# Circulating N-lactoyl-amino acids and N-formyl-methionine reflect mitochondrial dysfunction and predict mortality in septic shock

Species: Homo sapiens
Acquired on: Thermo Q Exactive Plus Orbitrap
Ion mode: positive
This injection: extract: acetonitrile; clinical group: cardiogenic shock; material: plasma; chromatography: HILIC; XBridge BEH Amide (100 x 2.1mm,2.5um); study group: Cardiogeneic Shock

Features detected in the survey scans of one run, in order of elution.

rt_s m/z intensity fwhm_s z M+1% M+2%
138 989.655 8.7e4 17 - - -
138 997.622 8.1e4 12 1 39 -
138 530.322 6.3e4 13 - - -
138 505.311 6.0e4 22 - - -
138 504.340 5.5e4 18 - - -
138 532.338 5.3e4 10 - - -
138 973.622 5.0e4 16 - - -
138 977.653 4.4e4 12 - - -
138 334.147 3.7e4 16 - - -
138 88.021 3.6e4 61 - - -
138 130.586 3.4e4 16 - - -
138 226.095 3.2e4 17 - - -
138 127.050 2.9e4 23 - - -
139 496.310 6.3e5 17 1 19 -
139 136.039 6.1e5 10 1 10 -
139 578.391 5.2e5 10 1 28 -
139 104.107 3.8e5 28 - - -
139 315.236 2.6e5 25 - - -
139 469.311 2.3e5 23 1 24 -
139 98.984 1.7e5 6 - - -
139 72.081 1.3e5 56 - - -
139 127.086 1.1e5 20 - - -
139 268.142 8.0e4 17 - - -
139 762.475 7.5e4 7 - - -
139 108.044 5.2e4 20 - - -
139 228.232 4.5e4 80 - - -
139 416.336 4.5e4 20 - - -
139 110.184 4.1e4 13 - - -
139 135.080 3.9e4 63 - - -
139 131.118 3.8e4 12 - - -
139 187.126 3.4e4 10 - - -
139 141.066 3.2e4 18 - - -
141 154.050 3.0e5 12 1 13 -
141 153.073 4.7e4 6 - - -
141 318.254 4.2e4 18 - - -
141 267.160 4.0e4 9 - - -
141 181.028 3.4e4 26 - - -
142 558.294 1.4e5 13 1 25 -
142 183.113 1.1e5 12 - - -
142 128.070 4.6e4 47 - - -
